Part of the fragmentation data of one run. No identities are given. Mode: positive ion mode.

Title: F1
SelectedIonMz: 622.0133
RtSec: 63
mzs: [269.941,289.950,331.958,393.969,413.973,455.987,475.991,477.990,540.004,558.014]
intensities: [19,20,15,38,32,26,27,42,100,59]

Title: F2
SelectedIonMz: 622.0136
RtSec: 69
mzs: [269.941,331.957,393.968,415.969,455.989,475.994,477.987,540.007,541.007,558.019]
intensities: [16,15,38,19,29,38,38,100,12,36]

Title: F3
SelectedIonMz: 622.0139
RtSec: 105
mzs: [289.948,331.959,351.956,393.970,413.971,455.989,475.992,477.990,540.006,558.020]
intensities: [29,28,21,42,30,32,36,48,100,40]

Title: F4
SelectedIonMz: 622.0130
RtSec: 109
mzs: [289.946,331.955,393.972,413.974,415.971,455.990,475.994,477.990,540.007,558.018]
intensities: [14,19,40,21,18,20,27,31,100,33]

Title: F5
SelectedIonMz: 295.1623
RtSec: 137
mzs: [91.063,92.068,107.058,108.089,118.075,119.058,120.063,121.074,136.083,137.087]
intensities: [19,4,5,2,8,39,4,3,100,10]

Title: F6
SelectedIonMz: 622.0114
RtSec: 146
mzs: [269.937,331.960,393.973,413.975,415.974,455.988,475.992,477.991,540.009,558.018]
intensities: [18,17,26,25,16,16,24,47,100,41]

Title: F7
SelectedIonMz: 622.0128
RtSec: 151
mzs: [289.947,331.959,351.963,393.975,415.973,455.989,475.991,477.989,540.006,558.021]
intensities: [16,15,14,32,15,19,22,29,100,23]

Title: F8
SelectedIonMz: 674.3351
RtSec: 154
mzs: [147.084,227.108,233.133,244.135,245.136,261.129,268.170,407.195,504.248]
intensities: [5,4,12,100,11,6,5,4,6]

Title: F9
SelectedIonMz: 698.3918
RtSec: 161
mzs: [183.154,211.150,217.123,268.169,294.184,312.195,313.197,318.169,383.231,528.301]
intensities: [24,45,55,24,21,100,17,37,15,24]

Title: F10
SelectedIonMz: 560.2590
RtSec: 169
mzs: [120.089,141.110,169.104,217.137,227.109,245.119,246.122,298.158,316.167,392.183]
intensities: [8,12,14,8,3,100,11,4,7,5]

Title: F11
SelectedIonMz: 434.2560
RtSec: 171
mzs: [120.091,129.110,147.083,216.139,217.139,227.112,244.134,247.114,315.207,353.221]
intensities: [27,50,30,36,38,21,100,56,33,19]

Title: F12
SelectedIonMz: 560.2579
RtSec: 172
mzs: [120.088,141.111,155.088,169.106,217.137,244.133,245.118,246.124,316.166,392.186]
intensities: [12,11,6,16,7,7,100,12,8,8]

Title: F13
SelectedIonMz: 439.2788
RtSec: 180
mzs: [98.068,183.154,195.119,211.149,229.159,230.162,326.211,327.214]
intensities: [4,9,3,10,100,12,64,10]

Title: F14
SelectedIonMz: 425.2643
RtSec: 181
mzs: [116.080,169.141,170.141,183.155,197.134,211.149,212.152,215.145,310.213,312.199]
intensities: [10,56,6,40,42,100,14,13,9,12]

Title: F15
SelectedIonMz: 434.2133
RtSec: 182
mzs: [110.080,120.090,129.111,176.124,207.154,226.127,244.135,251.154,263.144,337.154]
intensities: [85,25,90,37,25,28,21,26,100,26]

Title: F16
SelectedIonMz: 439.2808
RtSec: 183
mzs: [98.068,126.064,183.155,195.118,211.150,229.160,230.163,302.152,326.211,327.214]
intensities: [4,3,15,3,17,100,11,2,66,9]

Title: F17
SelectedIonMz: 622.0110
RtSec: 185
mzs: [287.954,331.957,393.974,413.979,415.971,455.991,475.994,477.992,540.006,558.020]
intensities: [12,18,27,24,21,14,28,35,100,35]

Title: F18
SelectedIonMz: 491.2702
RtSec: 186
mzs: [129.112,136.084,183.155,229.160,230.163,235.149,236.153,244.133,245.134,246.134]
intensities: [2,26,2,100,11,14,3,4,19,3]

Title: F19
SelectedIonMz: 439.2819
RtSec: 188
mzs: [98.068,126.062,183.155,195.119,211.150,212.153,229.160,230.162,326.212,327.214]
intensities: [3,3,21,3,23,3,100,10,60,10]

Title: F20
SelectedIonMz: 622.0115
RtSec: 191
mzs: [197.135,211.148,229.157,289.946,326.210,393.968,475.991,477.986,540.006,558.016]
intensities: [25,27,26,26,40,38,31,39,100,40]

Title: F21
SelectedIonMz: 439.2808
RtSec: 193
mzs: [116.079,183.155,184.158,211.150,212.152,229.159,230.162,324.231,326.211,327.214]
intensities: [10,65,7,84,11,100,11,6,62,9]

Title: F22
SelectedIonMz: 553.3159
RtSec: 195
mzs: [141.110,155.122,195.120,200.145,228.141,229.160,230.163,247.116,326.211,327.214]
intensities: [4,4,3,18,5,98,9,3,100,17]

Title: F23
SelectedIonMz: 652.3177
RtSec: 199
mzs: [136.084,183.155,211.150,233.134,261.129,279.139,280.141,356.198,374.209,442.199]
intensities: [8,11,30,13,9,100,17,4,11,9]

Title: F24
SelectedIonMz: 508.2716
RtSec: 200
mzs: [136.085,155.087,183.153,217.138,229.159,233.131,244.171,252.140,337.226,365.220]
intensities: [60,42,28,42,100,20,48,19,51,21]

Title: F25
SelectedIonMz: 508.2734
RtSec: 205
mzs: [120.088,136.083,155.089,183.154,217.139,233.133,244.170,252.138,337.225,365.221]
intensities: [20,56,65,37,65,24,98,46,100,43]

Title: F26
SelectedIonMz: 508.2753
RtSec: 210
mzs: [136.083,155.089,183.154,217.139,226.159,233.131,244.170,252.136,337.226,365.221]
intensities: [50,50,28,62,23,24,96,32,100,40]

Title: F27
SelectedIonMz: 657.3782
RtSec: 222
mzs: [169.139,171.155,195.119,197.132,199.149,263.143,264.145,360.194,361.198,362.198]
intensities: [3,9,2,4,15,58,8,100,21,4]

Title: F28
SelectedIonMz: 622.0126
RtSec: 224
mzs: [189.091,318.183,331.957,393.971,413.972,455.988,475.994,477.990,540.005,558.017]
intensities: [30,38,22,22,20,22,26,47,100,23]

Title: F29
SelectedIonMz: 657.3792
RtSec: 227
mzs: [171.156,197.136,199.149,263.143,264.147,298.216,360.195,361.198,362.198,459.262]
intensities: [7,3,12,45,7,2,100,16,3,2]

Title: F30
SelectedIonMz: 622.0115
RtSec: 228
mzs: [189.092,233.168,318.186,393.973,413.978,455.991,475.995,477.991,540.008,558.020]
intensities: [22,20,29,38,24,19,26,43,100,31]

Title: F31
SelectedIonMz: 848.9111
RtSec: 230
mzs: [244.136,245.136,323.175,341.184,342.187,346.151,474.211,530.786,531.273,684.346]
intensities: [34,7,5,100,14,6,16,7,5,8]

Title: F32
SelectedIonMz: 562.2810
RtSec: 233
mzs: [120.090,197.133,217.138,226.160,245.134,263.143,264.147,326.174,373.226,536.287]
intensities: [32,15,16,35,17,100,20,20,18,22]

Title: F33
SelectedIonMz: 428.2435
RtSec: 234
mzs: [169.141,171.121,197.134,199.115,263.144,280.170,296.201,298.181,369.250,397.247]
intensities: [38,41,44,57,48,26,47,100,23,61]

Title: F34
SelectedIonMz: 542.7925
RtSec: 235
mzs: [169.140,197.134,230.118,263.142,264.146,296.200,298.179,331.165,360.193,361.198]
intensities: [23,24,29,100,17,24,12,10,43,10]

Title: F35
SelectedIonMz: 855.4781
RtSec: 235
mzs: [197.134,263.143,296.201,298.180,360.195,361.197,397.246,398.249,496.313,497.317]
intensities: [6,22,8,23,100,16,39,7,21,6]

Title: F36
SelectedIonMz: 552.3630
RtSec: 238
mzs: [183.155,184.159,211.150,212.152,229.161,230.163,306.223,324.231,342.240]
intensities: [22,2,37,5,100,12,3,8,4]

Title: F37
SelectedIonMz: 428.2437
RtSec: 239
mzs: [169.140,171.122,197.134,199.114,263.143,280.173,296.202,298.181,369.250,397.246]
intensities: [27,25,33,46,34,18,25,100,21,57]

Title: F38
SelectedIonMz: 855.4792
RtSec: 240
mzs: [197.134,199.115,263.143,296.199,298.181,360.195,361.198,397.247,468.320,496.313]
intensities: [7,7,21,8,22,100,18,45,7,26]

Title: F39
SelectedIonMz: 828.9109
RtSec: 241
mzs: [226.125,244.135,323.175,341.186,342.189,395.231,406.209,434.204,526.269,673.341]
intensities: [19,37,8,100,15,9,9,23,10,12]

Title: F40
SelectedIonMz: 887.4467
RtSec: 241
mzs: [155.089,183.155,233.133,252.139,261.129,337.226,365.221,366.225,480.284,481.287]
intensities: [20,19,19,20,20,75,75,18,100,20]

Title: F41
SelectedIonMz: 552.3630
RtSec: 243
mzs: [183.155,184.157,211.150,212.153,229.160,230.161,306.222,324.232,342.240]
intensities: [16,3,39,5,100,11,4,9,5]

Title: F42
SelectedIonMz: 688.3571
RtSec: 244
mzs: [116.080,155.089,169.140,197.133,241.087,338.136,339.142,409.209,437.203,438.207]
intensities: [15,15,100,28,13,89,18,52,51,14]

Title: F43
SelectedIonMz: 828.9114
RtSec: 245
mzs: [226.124,244.134,323.176,341.185,342.186,395.230,406.209,434.204,526.270,673.342]
intensities: [22,35,10,100,15,10,10,23,12,12]

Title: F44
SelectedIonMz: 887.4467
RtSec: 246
mzs: [155.089,183.156,211.150,233.133,261.125,263.143,337.226,365.221,408.193,480.282]
intensities: [27,30,21,19,22,32,81,94,19,100]

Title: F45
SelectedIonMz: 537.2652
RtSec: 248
mzs: [129.110,136.085,169.139,217.138,226.161,245.133,263.143,264.146,326.174,389.197]
intensities: [37,26,40,36,73,20,100,21,21,25]

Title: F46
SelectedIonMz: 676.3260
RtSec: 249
mzs: [120.090,129.111,181.104,217.138,226.159,263.143,264.145,326.176,376.170,389.220]
intensities: [14,10,10,18,36,100,23,11,15,11]

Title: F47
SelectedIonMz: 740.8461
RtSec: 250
mzs: [185.099,217.139,226.158,233.102,245.133,261.096,263.143,264.146,326.176,714.381]
intensities: [10,30,26,22,18,12,100,19,9,10]

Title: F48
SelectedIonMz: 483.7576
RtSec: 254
mzs: [169.139,197.134,263.143,264.143,296.201,310.145,360.195,381.215,395.266,409.209]
intensities: [50,65,100,18,81,24,43,21,38,25]

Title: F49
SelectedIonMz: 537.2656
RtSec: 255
mzs: [129.111,169.140,197.129,217.138,226.159,240.139,245.136,263.143,264.146,326.174]
intensities: [39,25,17,33,61,25,20,100,22,16]

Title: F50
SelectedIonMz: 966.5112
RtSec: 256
mzs: [169.140,263.143,360.195,361.198,381.215,409.209,410.213,480.283,508.278,509.279]
intensities: [4,18,100,17,6,16,4,5,20,5]

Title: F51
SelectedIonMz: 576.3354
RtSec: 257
mzs: [155.090,183.154,231.177,342.208,356.202,390.733,391.236,404.731,405.232,410.251]
intensities: [25,23,24,63,27,87,34,100,40,23]

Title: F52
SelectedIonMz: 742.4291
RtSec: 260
mzs: [155.089,183.155,211.150,231.176,284.143,302.153,324.231,399.204,441.307,484.292]
intensities: [41,51,100,31,33,26,61,31,66,24]

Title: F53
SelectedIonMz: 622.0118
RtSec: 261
mzs: [269.944,331.957,393.973,413.975,455.991,475.991,477.989,540.007,541.004,558.019]
intensities: [15,21,38,24,22,37,37,100,17,33]

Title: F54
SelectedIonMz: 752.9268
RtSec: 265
mzs: [195.120,211.150,263.144,264.146,308.199,360.195,361.197,362.199,409.246,638.351]
intensities: [3,5,49,8,5,100,18,4,4,4]

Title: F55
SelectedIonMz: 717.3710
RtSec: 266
mzs: [169.140,245.119,246.120,310.143,342.183,381.216,409.209,455.265,508.276,583.323]
intensities: [28,100,16,26,16,37,58,20,31,34]

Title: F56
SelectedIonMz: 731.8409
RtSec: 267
mzs: [136.085,169.142,217.139,226.160,245.123,263.144,264.147,326.175,340.137,360.191]
intensities: [9,12,26,44,10,100,19,11,11,13]

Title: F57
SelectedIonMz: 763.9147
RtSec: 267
mzs: [183.154,211.151,263.144,264.146,360.195,361.199,382.175,707.397,707.897,708.404]
intensities: [10,14,47,9,100,24,6,14,12,6]

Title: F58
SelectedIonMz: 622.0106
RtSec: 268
mzs: [331.959,333.957,393.972,413.977,415.978,455.989,475.993,477.989,540.008,558.017]
intensities: [20,13,41,18,17,20,28,46,100,32]

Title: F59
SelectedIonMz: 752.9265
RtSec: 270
mzs: [211.150,263.143,264.146,308.201,360.195,361.198,362.201,409.244,537.301,638.353]
intensities: [4,54,8,5,100,21,3,4,3,4]

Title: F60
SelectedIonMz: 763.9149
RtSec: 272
mzs: [183.155,211.150,263.144,264.145,308.203,360.194,361.199,382.173,707.401,707.900]
intensities: [14,18,51,11,12,100,26,9,15,18]

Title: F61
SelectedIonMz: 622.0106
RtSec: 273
mzs: [331.960,351.961,393.972,413.977,415.979,455.989,475.996,477.990,540.008,558.016]
intensities: [19,16,24,22,18,20,27,41,100,31]

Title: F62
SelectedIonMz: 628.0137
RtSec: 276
mzs: [136.084,169.139,181.103,183.155,197.133,231.175,275.107,292.132,293.131,421.171]
intensities: [96,43,70,15,21,48,29,100,13,33]

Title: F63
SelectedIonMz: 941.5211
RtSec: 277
mzs: [136.084,169.139,181.103,211.151,231.176,275.108,292.133,421.172,422.172,441.308]
intensities: [40,17,30,18,18,17,100,79,19,30]

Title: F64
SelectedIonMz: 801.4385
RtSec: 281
mzs: [169.140,183.155,197.132,211.149,338.136,342.239,409.207,437.204,438.204,550.288]
intensities: [91,29,26,41,89,77,80,100,19,18]

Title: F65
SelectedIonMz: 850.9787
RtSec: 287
mzs: [169.140,211.150,231.176,324.231,338.137,409.211,437.205,438.209,441.308,550.288]
intensities: [49,27,43,16,47,58,100,23,29,27]

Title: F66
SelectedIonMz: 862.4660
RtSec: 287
mzs: [169.140,183.154,211.150,231.176,338.137,409.208,437.204,441.308,550.287,754.888]
intensities: [79,26,47,60,81,53,100,29,27,25]

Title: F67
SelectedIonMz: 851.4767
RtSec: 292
mzs: [169.139,211.150,231.175,324.233,338.138,409.210,437.204,438.208,441.307,550.284]
intensities: [53,25,57,17,53,60,100,21,26,23]

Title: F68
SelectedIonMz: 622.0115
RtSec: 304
mzs: [331.958,351.960,393.972,413.980,415.980,455.986,475.996,477.987,540.006,558.018]
intensities: [22,16,31,19,19,34,29,51,100,33]

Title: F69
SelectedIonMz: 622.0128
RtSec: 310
mzs: [331.958,393.972,413.976,415.974,455.988,475.992,477.990,540.006,541.004,558.018]
intensities: [17,31,18,20,29,26,33,100,16,31]

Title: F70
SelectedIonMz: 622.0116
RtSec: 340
mzs: [287.954,331.958,393.971,413.979,415.974,455.989,475.996,477.987,540.007,558.018]
intensities: [17,17,37,18,17,21,32,30,100,36]

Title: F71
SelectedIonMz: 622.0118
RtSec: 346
mzs: [331.956,351.962,393.971,413.977,415.971,455.989,475.996,477.989,540.006,558.017]
intensities: [23,18,24,22,27,18,23,39,100,31]

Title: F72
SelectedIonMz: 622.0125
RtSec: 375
mzs: [289.945,331.960,393.972,413.983,415.974,455.989,475.995,477.989,540.006,558.015]
intensities: [15,17,16,20,18,17,30,39,100,33]

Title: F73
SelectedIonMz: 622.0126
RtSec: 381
mzs: [289.947,331.957,351.963,393.976,413.976,455.984,475.998,477.990,540.007,558.018]
intensities: [23,24,18,24,23,24,42,45,100,34]

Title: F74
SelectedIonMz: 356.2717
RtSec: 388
mzs: [96.090,98.071,124.084,142.093,143.095,310.278,311.280]
intensities: [14,4,3,40,3,100,32]

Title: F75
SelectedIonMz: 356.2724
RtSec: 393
mzs: [96.089,124.083,142.094,170.088,310.278,311.281]
intensities: [8,3,21,2,100,24]

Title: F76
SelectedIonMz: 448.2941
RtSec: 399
mzs: [107.057,135.075,136.083,216.107,234.117,235.121,262.112,402.299,403.304,404.309]
intensities: [4,9,4,9,55,6,8,100,27,5]

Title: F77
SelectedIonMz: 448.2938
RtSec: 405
mzs: [135.075,136.082,188.113,216.108,234.117,235.119,262.110,280.123,402.301,403.306]
intensities: [13,4,5,10,60,7,12,5,100,25]

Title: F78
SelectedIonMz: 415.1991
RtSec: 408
mzs: [105.079,107.095,133.073,134.076,151.085]
intensities: [15,6,100,12,4]

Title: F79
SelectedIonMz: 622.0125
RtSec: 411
mzs: [287.952,289.952,331.958,393.972,413.975,455.988,475.993,477.988,540.007,558.014]
intensities: [13,17,16,24,19,25,26,46,100,39]

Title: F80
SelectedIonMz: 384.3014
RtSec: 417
mzs: [124.120,152.114,170.123,171.126,198.117,223.080,336.293,338.308,339.310,340.315]
intensities: [13,9,30,3,11,5,4,100,23,4]

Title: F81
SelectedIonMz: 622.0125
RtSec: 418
mzs: [290.932,331.956,351.963,393.972,413.975,455.986,475.994,477.983,540.005,558.019]
intensities: [17,26,21,30,24,18,30,36,100,35]

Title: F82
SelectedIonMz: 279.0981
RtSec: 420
mzs: [152.069,165.078,167.091,177.076,178.083,179.089,194.079,195.086,205.077,223.079]
intensities: [38,23,100,49,76,25,22,96,38,26]

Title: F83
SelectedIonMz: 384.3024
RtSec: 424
mzs: [98.069,105.079,124.122,133.073,152.114,170.124,198.117,216.128,338.309,339.311]
intensities: [4,5,12,39,14,30,11,4,100,25]

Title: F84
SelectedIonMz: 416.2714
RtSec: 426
mzs: [108.088,136.084,154.093,182.087,184.084,202.095,322.276,370.279,371.282,372.281]
intensities: [7,10,9,19,7,39,7,100,23,7]

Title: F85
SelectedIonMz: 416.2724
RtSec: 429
mzs: [108.090,136.083,154.092,182.085,184.087,202.094,322.276,368.283,370.278,371.281]
intensities: [11,10,12,19,8,40,9,7,100,25]

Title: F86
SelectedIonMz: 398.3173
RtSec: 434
mzs: [138.136,144.073,166.129,184.139,185.142,212.134,230.143,352.324,353.326,354.329]
intensities: [8,6,6,37,5,7,5,100,30,5]

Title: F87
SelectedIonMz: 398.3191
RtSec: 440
mzs: [98.068,128.078,138.135,156.071,166.130,184.139,212.134,230.144,352.324,353.326]
intensities: [4,4,13,4,6,24,4,4,100,26]

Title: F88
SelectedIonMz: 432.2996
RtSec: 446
mzs: [172.118,200.111,201.115,218.123,219.125,246.117,264.126,386.308,387.309,388.313]
intensities: [12,12,2,49,8,9,3,100,29,3]

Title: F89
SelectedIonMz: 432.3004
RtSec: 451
mzs: [120.089,172.118,200.111,218.122,219.126,246.116,264.127,386.308,387.309,388.314]
intensities: [2,13,11,48,6,9,4,100,28,3]

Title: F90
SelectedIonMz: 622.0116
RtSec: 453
mzs: [289.947,331.959,351.956,393.973,413.975,455.990,475.995,477.989,540.006,558.011]
intensities: [25,24,18,39,21,30,23,38,100,35]

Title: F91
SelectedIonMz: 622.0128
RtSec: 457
mzs: [289.949,331.953,351.961,393.969,413.977,455.984,475.994,477.984,540.005,558.016]
intensities: [16,20,16,33,20,27,22,42,100,34]

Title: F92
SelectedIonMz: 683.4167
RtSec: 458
mzs: [597.316]
intensities: [100]

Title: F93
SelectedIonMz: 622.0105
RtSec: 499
mzs: [269.939,351.963,393.965,413.978,455.992,475.997,477.986,540.004,541.004,558.016]
intensities: [25,25,45,37,30,36,56,100,24,39]

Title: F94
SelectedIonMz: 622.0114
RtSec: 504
mzs: [331.958,393.968,413.978,455.988,457.978,475.998,477.989,540.005,541.007,558.018]
intensities: [34,35,22,28,16,21,46,100,24,38]

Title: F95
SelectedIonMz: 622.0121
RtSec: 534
mzs: [289.948,331.955,393.972,413.975,415.977,455.987,475.996,477.990,540.007,558.015]
intensities: [15,19,22,19,18,18,31,39,100,27]

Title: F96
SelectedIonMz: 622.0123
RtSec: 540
mzs: [289.946,331.955,393.966,413.980,415.975,455.986,475.991,477.991,540.008,558.020]
intensities: [15,20,29,16,21,30,33,36,100,19]

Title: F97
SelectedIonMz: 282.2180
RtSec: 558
mzs: [106.074,133.095,134.104,135.106,210.132,211.140,212.142]
intensities: [6,3,100,10,21,21,4]

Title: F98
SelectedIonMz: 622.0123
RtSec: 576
mzs: [289.950,331.960,393.974,413.977,415.973,455.988,475.994,477.989,540.006,558.013]
intensities: [19,23,24,27,18,26,28,43,100,35]

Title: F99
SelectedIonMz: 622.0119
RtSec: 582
mzs: [331.959,351.964,393.975,413.979,415.972,455.992,475.994,477.987,540.006,558.015]
intensities: [20,20,22,16,24,25,26,49,100,26]

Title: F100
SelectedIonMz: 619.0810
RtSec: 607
mzs: [225.053,226.046,281.059,289.941,299.067,413.973,475.994,477.988,540.005,558.016]
intensities: [24,19,20,19,31,22,24,45,100,24]

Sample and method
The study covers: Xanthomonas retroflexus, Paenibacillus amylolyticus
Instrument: microTOF LC
Sample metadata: time: 24 h; medium: 50% tryptic soy agar; extract: pooled methanol, butanol and ethyl acetate
Dataset: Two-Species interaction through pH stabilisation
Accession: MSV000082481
